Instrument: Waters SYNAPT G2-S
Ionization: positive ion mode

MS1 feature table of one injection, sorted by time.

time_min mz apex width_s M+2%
5.03 242.1010 3.1e2 13 -
5.03 211.9305 2.8e2 38 -
5.03 102.9702 2.6e2 27 -
5.03 189.9612 2.5e2 34 -
5.03 181.9792 1.9e2 24 -
5.03 293.1083 1.7e2 17 -
5.03 136.9214 1.7e2 15 -
5.03 160.9739 1.6e2 15 -
5.07 156.9738 7.7e2 49 -
5.07 139.0754 5.0e2 49 -
5.07 184.9246 4.7e2 43 -
5.07 177.9486 4.0e2 28 -
5.07 153.9570 3.5e2 25 -
5.07 190.9634 2.7e2 43 -
5.07 127.9676 2.1e2 15 -
5.07 257.0978 2.0e2 9 -
5.07 318.8646 2.0e2 34 -
5.07 256.8942 1.7e2 29 -
5.07 172.9768 1.6e2 47 -
5.07 175.9187 1.5e2 15 -
5.11 195.9134 4.7e2 21 -
5.11 226.9230 3.0e2 54 -
5.11 188.0004 2.9e2 51 -
5.11 260.8842 2.6e2 13 -
5.11 391.2825 2.6e2 19 -
5.11 219.9464 2.3e2 32 -
5.11 298.8790 2.1e2 24 -
5.11 144.9656 2.1e2 47 -
5.11 180.9908 1.2e2 21 -
5.15 142.9617 5.2e2 34 -
5.15 231.0982 3.9e2 24 -
5.15 123.9647 3.1e2 51 -
5.15 309.9356 2.1e2 27 -
5.15 112.0525 1.6e2 28 -
5.15 261.8950 1.6e2 19 -
5.15 90.9026 1.3e2 15 -
5.18 277.0957 9.5e2 19 -
5.18 193.0833 3.6e2 36 -
5.18 126.9692 3.5e2 11 -
5.18 205.9297 3.4e2 40 -
5.18 132.1000 2.1e2 10 -
5.18 160.9171 2.1e2 45 -
5.18 277.8570 2.0e2 17 -
5.22 199.1509 8.2e2 16 -
5.22 140.9933 4.8e2 30 -
5.22 192.9381 2.3e2 14 -
5.22 227.9547 2.1e2 27 -
5.25 409.1828 2.3e3 8 -
5.25 371.2257 2.3e3 8 -
5.25 169.9896 3.4e2 19 -
5.25 247.0614 3.1e2 19 -
5.25 233.0980 1.4e2 19 -
5.28 453.2289 1.6e3 8 -
5.28 469.2026 6.0e2 10 -
5.28 137.9871 5.2e2 23 -
5.28 407.1845 3.5e2 13 -
5.28 205.9324 3.4e2 16 -
5.28 247.8919 2.9e2 73 -
5.28 237.9074 2.4e2 62 -
5.28 133.0858 1.8e2 23 -
5.28 266.9093 1.4e2 27 -
5.32 333.1505 3.8e2 13 -
5.32 116.9647 3.7e2 19 -
5.32 138.9859 3.0e2 40 -
5.32 259.9617 2.8e2 22 -
5.32 199.9888 2.6e2 43 -
5.32 193.1298 2.5e2 29 -
5.32 299.9094 2.4e2 19 -
5.32 165.9871 2.2e2 10 -
5.32 277.1250 2.1e2 23 -
5.32 120.9653 1.9e2 34 -
5.32 363.1662 1.9e2 17 -
5.32 203.0511 1.8e2 38 -
5.32 176.9813 1.7e2 12 -
5.32 270.0406 1.7e2 10 -
5.32 279.8602 1.6e2 27 -
5.35 179.0635 1.6e3 25 -
5.35 195.9585 3.4e2 62 -
5.35 162.0992 3.0e2 34 -
5.35 286.9193 2.5e2 23 -
5.35 363.1780 2.3e2 14 -
5.35 178.1323 2.2e2 19 -
5.35 234.9452 1.5e2 14 -
5.35 55.9349 1.4e2 17 -
5.39 212.9635 2.5e2 21 -
5.39 74.9377 2.5e2 62 -
5.39 181.9790 2.3e2 17 -
5.39 391.2806 2.0e2 15 -
5.39 121.0398 1.6e2 23 -
5.43 129.9528 5.1e2 36 -
5.43 172.9533 4.9e2 38 -
5.43 173.0005 4.1e2 7 -
5.43 160.9688 3.8e2 43 -
5.43 194.9531 3.2e2 67 -
5.43 223.9873 2.8e2 25 -
5.43 254.9494 2.7e2 43 -
5.43 261.1104 2.4e2 17 -
5.43 197.9890 2.3e2 36 -
5.43 311.8531 2.3e2 13 -
5.43 290.0765 1.8e2 23 -
5.47 245.1352 1.2e3 17 -
5.47 199.9964 5.9e2 81 -
5.47 184.9230 2.7e2 21 -
5.47 260.8877 2.5e2 17 -
5.47 186.9650 2.1e2 43 -
5.47 144.0813 2.0e2 43 -
5.47 231.1197 1.7e2 21 -
5.47 278.0385 1.4e2 15 -
5.50 460.3101 2.1e3 6 -
5.50 492.2992 5.3e2 8 -
5.50 479.2451 4.2e2 21 -
5.50 74.0964 3.2e2 145 -
5.50 161.9708 2.0e2 17 -
5.54 497.2555 1.7e3 10 -
5.54 513.2284 4.1e2 8 -
5.54 233.0787 3.9e2 17 -
5.54 210.9304 3.4e2 19 -
5.57 218.1089 4.9e2 14 -
5.57 156.9624 4.6e2 27 -
5.57 267.9527 3.7e2 21 -
5.57 453.2150 3.6e2 26 -
5.57 234.9317 3.4e2 36 -
5.57 177.9572 3.1e2 115 -
5.57 239.1263 2.3e2 8 -
5.57 156.9830 2.1e2 25 -
5.57 293.8465 1.9e2 36 -
5.57 277.8631 1.9e2 12 -
5.60 179.9901 1.8e3 249 -
5.60 125.9613 1.2e3 51 -
5.60 184.9689 7.3e2 43 -
5.60 184.9253 5.1e2 23 -
5.60 277.0680 5.0e2 21 -
5.60 451.2155 3.8e2 10 -
5.60 336.8643 3.0e2 25 -
5.60 143.9591 2.9e2 49 -
5.60 136.9210 2.6e2 14 -
5.60 195.9665 2.1e2 29 -
5.60 225.1093 1.7e2 8 -
5.67 207.9849 1.3e3 222 -
5.67 363.1971 9.6e2 6 -
5.67 239.0884 4.4e2 43 -
5.67 209.9436 4.4e2 54 -
5.67 106.9785 4.3e2 34 -
5.67 257.9664 4.1e2 66 -
5.67 138.9721 3.2e2 32 -
5.67 274.8996 3.2e2 21 -
5.67 205.9295 2.7e2 43 -
5.67 235.8693 2.7e2 40 -
5.67 302.9048 1.8e2 17 -
5.71 259.1517 4.2e2 17 -
5.71 167.9767 2.7e2 58 -
5.71 219.9488 2.7e2 40 -
5.71 247.0569 2.5e2 23 -
5.71 352.1947 2.3e2 25 -
5.71 221.0341 2.2e2 36 -
5.71 228.9604 1.7e2 11 -
5.71 285.1297 1.6e2 15 -
5.74 459.2783 2.7e3 9 -
5.74 504.3368 2.5e3 7 -
5.74 541.2812 1.5e3 11 -
5.74 557.2557 5.3e2 9 -
5.74 149.9775 4.0e2 13 -
5.74 414.2691 3.9e2 29 -
5.74 163.0380 3.8e2 17 -
5.74 132.1025 3.3e2 34 -
5.74 234.9490 3.2e2 30 -
5.74 183.9235 3.0e2 119 -
5.74 189.9254 2.7e2 49 -
5.74 132.9678 2.5e2 13 -
5.74 213.9691 2.3e2 19 -
5.74 183.1002 2.2e2 32 -
5.74 318.7922 2.0e2 40 -
5.74 286.9188 2.0e2 15 -
5.74 231.1206 1.9e2 13 -
5.79 148.0184 9.9e2 241 -
5.79 246.9344 3.6e2 45 -
5.79 165.9828 3.6e2 30 -
5.79 121.9720 2.8e2 30 -
5.79 453.2311 2.0e2 19 -
5.79 277.1042 1.9e2 28 -
5.82 209.9808 7.6e2 104 -
5.82 224.9267 6.2e2 132 -
5.82 318.2269 3.4e2 10 -
5.82 173.0003 3.2e2 36 -
5.82 150.9574 2.0e2 25 -
5.82 244.8654 2.0e2 17 -
5.86 261.1319 8.3e2 21 -
5.86 284.8940 3.9e2 43 -
5.86 224.0494 3.0e2 11 -
5.86 179.0002 2.3e2 47 -
5.89 194.1171 1.6e3 221 -
5.89 393.2132 6.9e2 21 -
5.89 178.9907 3.8e2 62 -
5.89 272.8804 3.3e2 12 -
5.89 169.9897 3.0e2 26 -
5.89 277.8594 2.4e2 24 -
5.89 199.9280 1.8e2 17 -
5.92 112.9665 4.9e2 66 -
5.92 218.8675 4.9e2 70 -
5.92 183.0955 4.4e2 64 -
5.92 161.9702 3.6e2 30 -
5.92 122.9652 2.9e2 36 -
5.92 212.9629 1.7e2 8 -
5.96 503.3051 2.7e3 6 -
5.96 548.3628 2.3e3 6 -
5.96 585.3086 2.1e3 8 -
5.96 407.2233 1.8e3 6 -
5.96 601.2812 8.2e2 8 -
5.96 402.2668 6.1e2 6 -
5.96 567.2981 5.2e2 12 -
5.96 243.0299 2.8e2 17 -
5.99 226.9537 1.4e3 183 -
5.99 246.8628 1.1e3 12 -
5.99 246.9337 4.2e2 25 -
5.99 295.8891 2.7e2 26 -
6.03 233.0751 3.4e2 17 -
6.03 255.1209 3.3e2 15 -
6.03 132.0035 2.5e2 75 -
6.03 265.9026 2.1e2 13 -
6.03 254.9491 1.4e2 19 -
6.06 276.8954 1.1e3 213 -
6.06 158.0402 8.2e2 145 -
6.06 129.9516 4.1e2 45 -
6.06 143.9965 3.9e2 17 -
6.06 243.1188 3.3e2 26 -
6.06 248.8619 2.5e2 13 -
6.06 73.9375 2.3e2 36 -
6.06 226.9234 2.1e2 45 -
6.06 231.0770 1.6e2 13 -
6.11 132.9758 1.0e3 183 -
6.11 102.9702 3.1e2 59 -
6.11 200.2009 3.0e2 58 -
6.11 142.9849 2.7e2 87 -
6.11 263.8658 2.3e2 23 -
6.11 241.1737 1.9e2 15 -
6.14 182.9850 5.3e2 92 -
6.14 406.2142 3.9e2 13 -
6.14 142.9656 3.7e2 45 -
6.14 277.1026 3.2e2 13 -
6.14 236.0274 2.8e2 32 -
6.14 297.0836 2.2e2 23 -
6.18 446.2936 1.7e3 6 -
6.18 173.0787 1.2e3 93 -
6.18 611.3229 6.0e2 17 -
6.18 213.8867 3.8e2 23 -
6.18 162.1000 3.7e2 30 -
6.18 140.9952 3.6e2 21 -
6.18 186.1172 3.4e2 14 -
6.18 248.9310 3.3e2 27 -
6.18 180.9914 2.5e2 25 -
6.18 153.9572 2.5e2 32 -
6.21 141.0715 4.2e2 17 -
6.21 253.8804 2.8e2 23 -
6.21 123.0435 2.6e2 13 -
6.21 286.9187 2.6e2 19 -
6.21 173.9995 2.4e2 36 -
6.21 279.1567 2.3e2 32 -
6.24 655.3509 8.6e2 10 -
6.24 348.1752 6.0e2 10 -
6.24 206.0376 5.2e2 12 -
6.24 349.1828 4.9e2 49 -
6.24 216.1260 3.1e2 23 -
6.24 210.9488 2.8e2 17 -
6.24 611.3369 2.5e2 15 -
6.24 278.8968 2.3e2 21 -
6.28 217.9896 2.4e3 19 -
6.28 673.3586 1.2e3 8 -
6.28 149.9839 9.8e2 106 -
6.28 271.1514 9.7e2 16 -
6.28 105.0335 5.7e2 14 -
6.28 523.2716 4.9e2 28 -
6.28 246.9370 3.8e2 19 -
6.28 154.9678 3.2e2 24 -
6.28 226.0464 2.8e2 27 -
6.28 208.0349 2.5e2 23 -
6.28 123.0802 2.3e2 12 -
6.28 319.0852 2.1e2 12 -
6.31 234.9923 1.4e3 24 -
6.31 167.0560 6.9e2 15 -
6.31 206.0397 5.7e2 19 -
6.31 436.2169 3.6e2 10 -
6.31 223.9880 3.6e2 15 -
6.31 197.0116 3.4e2 23 -
6.31 262.9866 3.3e2 19 -
6.31 211.9771 2.9e2 47 -
6.35 490.3207 2.4e3 6 -
6.35 511.2489 1.7e3 6 -
6.35 235.9993 1.7e3 21 -
6.35 227.1254 7.4e2 38 -
6.35 428.2291 5.2e2 12 -
6.35 167.0548 4.9e2 25 -
6.35 78.9973 4.7e2 45 -
6.35 179.1051 4.7e2 15 -
6.35 627.3157 4.5e2 11 -
6.35 151.0238 4.4e2 23 -
6.35 611.3536 3.7e2 11 -
6.35 231.8979 3.5e2 51 -
6.35 234.0328 3.2e2 36 -
6.35 193.1314 2.8e2 19 -
6.38 213.1667 2.5e3 17 -
6.38 291.1103 1.1e3 23 -
6.38 348.1650 8.1e2 11 -
6.38 470.2382 5.2e2 19 -
6.38 249.9396 4.1e2 19 -
6.38 674.3576 3.8e2 23 -
6.38 105.9541 3.5e2 43 -
6.38 309.2028 3.3e2 38 -
6.38 160.9906 3.1e2 19 -
6.38 189.9616 2.7e2 58 -
6.38 162.9981 2.4e2 15 -
6.42 149.0449 1.5e3 17 -
6.42 247.0578 9.5e2 17 -
6.42 245.1151 9.0e2 25 -
6.42 630.8591 6.0e2 9 -
6.42 393.2091 5.7e2 47 -
6.42 633.8365 5.1e2 13 -
6.42 261.0761 3.5e2 9 -
6.42 641.3302 3.3e2 13 -
6.42 318.0519 3.0e2 60 -
6.46 210.1162 5.6e2 27 -
6.46 653.3700 5.2e2 15 -
6.46 169.0343 3.9e2 19 -
6.46 117.9348 3.8e2 75 -
6.46 121.0275 3.7e2 34 -
6.46 165.0898 2.8e2 17 -
6.50 284.0571 2.4e3 13 -
6.50 243.0309 1.8e3 21 -
6.50 261.0413 1.2e3 13 -
6.50 283.0492 1.0e3 13 -
6.50 611.3196 7.6e2 36 -
6.50 267.1555 7.4e2 17 -
6.50 221.1380 6.4e2 27 -
6.50 567.2922 4.9e2 23 -
6.50 655.8831 4.1e2 9 -
6.50 663.8404 3.8e2 21 -
6.50 169.9890 3.7e2 19 -
6.50 120.9648 2.7e2 23 -
6.53 655.3482 1.1e3 27 -
6.53 677.3604 8.6e2 15 -
6.53 211.0937 6.9e2 28 -
6.53 281.0991 6.7e2 47 -
6.53 699.8763 6.4e2 16 -
6.53 177.1120 5.8e2 34 -
6.53 133.9272 4.8e2 49 -
6.53 277.0969 3.8e2 21 -
6.53 125.9864 3.7e2 32 -
6.56 699.3751 1.7e3 14 -
6.56 241.0680 9.8e2 6 -
6.56 399.1732 8.3e2 12 -
6.56 251.1242 6.7e2 21 -
6.56 696.8960 6.1e2 19 -
6.56 685.8524 6.1e2 15 -
6.56 169.1411 4.9e2 32 -
6.56 309.1672 4.7e2 25 -
6.56 89.0597 4.6e2 23 -
6.56 677.3944 4.5e2 12 -
6.56 666.8822 3.5e2 17 -
6.56 243.0817 3.3e2 10 -
6.60 97.0076 1.2e3 247 -
6.60 606.3723 5.7e2 19 -
6.60 707.3652 5.6e2 14 -
6.60 479.2405 5.5e2 17 -
6.60 674.8823 5.3e2 27 -
6.60 313.9045 4.0e2 43 -
6.60 177.9789 3.6e2 62 -
6.60 142.9612 3.4e2 16 -
6.63 406.2475 2.4e3 8 -
6.63 429.2374 1.2e3 17 -
6.63 740.9205 1.0e3 10 -
6.63 718.9109 8.9e2 12 -
6.63 721.3922 8.6e2 16 -
6.63 466.2185 8.6e2 15 -
6.63 415.2557 8.3e2 8 -
6.63 133.0860 7.9e2 34 -
6.63 523.2615 6.7e2 15 -
6.63 176.9719 5.4e2 100 -
6.63 589.3426 5.4e2 23 -
6.63 655.3815 4.4e2 21 -
6.67 208.9434 2.7e3 166 -
6.67 633.3369 1.4e3 8 -
6.67 243.1507 7.0e2 17 -
6.67 258.1486 5.3e2 28 -
6.70 257.1353 2.0e3 11 -
6.70 459.2858 1.6e3 10 -
6.70 467.3004 1.6e3 13 -
6.70 685.3512 1.3e3 6 -
6.70 743.4017 6.1e2 22 -
6.70 152.0163 5.7e2 10 -
6.70 679.4068 4.9e2 13 -
6.70 787.4284 4.4e2 9 -
6.70 247.8923 4.4e2 13 -
6.70 71.9293 4.3e2 87 -
6.70 265.1646 4.1e2 21 -
6.74 524.2708 2.3e3 9 -
6.74 503.3095 9.0e2 19 -
6.74 516.3340 7.0e2 15 -
6.74 195.0991 6.8e2 17 -
6.74 135.9701 4.7e2 62 -
6.78 521.2911 2.0e3 9 -
6.78 236.1672 1.9e3 21 -
